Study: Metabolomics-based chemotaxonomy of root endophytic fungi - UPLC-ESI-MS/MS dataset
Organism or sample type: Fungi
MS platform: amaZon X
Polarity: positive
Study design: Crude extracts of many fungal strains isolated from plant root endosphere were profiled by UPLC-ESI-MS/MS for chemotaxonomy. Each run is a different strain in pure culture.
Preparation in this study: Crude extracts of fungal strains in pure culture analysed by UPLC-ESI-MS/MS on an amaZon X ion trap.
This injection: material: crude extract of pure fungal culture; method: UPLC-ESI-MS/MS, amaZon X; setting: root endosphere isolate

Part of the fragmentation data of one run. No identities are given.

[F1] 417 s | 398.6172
396.2921:69 383.2324:66 382.3126:40 380.3558:23 327.2547:100 271.1556:23 253.1694:62 236.0718:34 225.1393:24 211.1036:39 183.1277:22 171.0808:26 159.1427:57 157.0875:85 145.1034:20 143.0581:27 142.0619:22 126.1434:33

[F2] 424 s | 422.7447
415.7736:13 411.9324:19 411.6630:21 406.2531:21 405.2067:100 404.2335:51 403.2630:43 400.1578:13 379.7952:13 378.1907:13 377.1300:14 363.2025:16 362.1975:16 336.1635:16 283.1506:13 261.1626:18 253.9534:26 203.0375:83

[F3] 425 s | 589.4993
579.1689:8 573.1710:15 572.5201:8 571.2953:19 570.1597:19 547.2808:8 506.2446:21 476.2365:14 394.2033:10 393.2252:66 392.6992:12 381.2069:32 323.0971:18 322.1481:100 289.9906:9 268.1810:15 209.0785:28 181.0994:11

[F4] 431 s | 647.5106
645.2890:7 631.2653:14 630.2635:23 629.3238:69 628.2010:10 627.7069:8 627.3043:10 619.2520:19 611.0874:10 604.2654:28 603.2719:100 601.3560:15 585.4611:7 585.2224:15 558.2719:8 557.2708:21 514.3181:9 500.3232:10

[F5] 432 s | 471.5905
455.3309:6 454.9980:6 454.2129:12 453.2682:16 435.1591:9 426.1581:9 425.1578:6 358.2076:9 341.2400:5 340.2443:35 295.2133:15 285.1138:7 246.2550:8 245.1358:100 228.2050:6 227.1570:27 199.1917:15 161.0954:11

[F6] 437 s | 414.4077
412.3104:32 398.2070:13 397.3037:84 396.2655:94 395.2932:19 387.3620:7 383.2114:22 382.3614:11 382.2473:66 354.2830:7 347.9575:7 345.2237:7 255.2180:7 204.1708:93 178.2087:7 157.0542:10 151.1457:7 150.1372:100

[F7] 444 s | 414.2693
412.3251:6 405.1077:5 403.4420:5 397.2520:23 396.2450:30 395.2489:35 394.3051:100 385.1073:11 382.3229:9 376.2333:6 370.1213:9 340.1400:4 327.2117:4 270.1265:5 269.1760:27 259.2927:5 150.0953:6 126.1604:5

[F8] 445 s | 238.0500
235.9651:9 220.1746:13 219.1614:51 208.9191:9 201.1198:11 197.0895:8 191.0887:14 190.8377:7 181.0801:8 177.8739:7 177.0859:11 169.9995:100 163.1048:23 161.1548:9 160.1411:8 147.0886:7 144.0906:8 121.1322:14

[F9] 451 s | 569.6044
511.2747:3 510.2570:27 509.2671:100 354.2699:3 353.2252:11

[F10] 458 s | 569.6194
551.2167:3 511.2697:5 510.2622:30 509.2588:100 353.1862:13

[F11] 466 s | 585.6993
552.2524:4 476.2792:4 475.2194:15 474.2332:66 472.1799:5 471.1418:30 470.1779:100 401.3084:18 383.2076:8 362.1879:8 361.2101:37 358.1099:7 357.1116:22 355.2051:5 344.1411:9 229.0450:4 188.0581:4 175.2263:6

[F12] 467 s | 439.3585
423.2814:17 422.2220:68 421.2495:78 420.2502:34 403.0945:18 401.1235:17 393.2445:42 380.2318:20 344.0539:16 278.9999:21 267.1277:52 266.1823:100 265.1081:63 249.1415:29 248.0756:49 247.1737:96 239.1354:23 238.2132:22
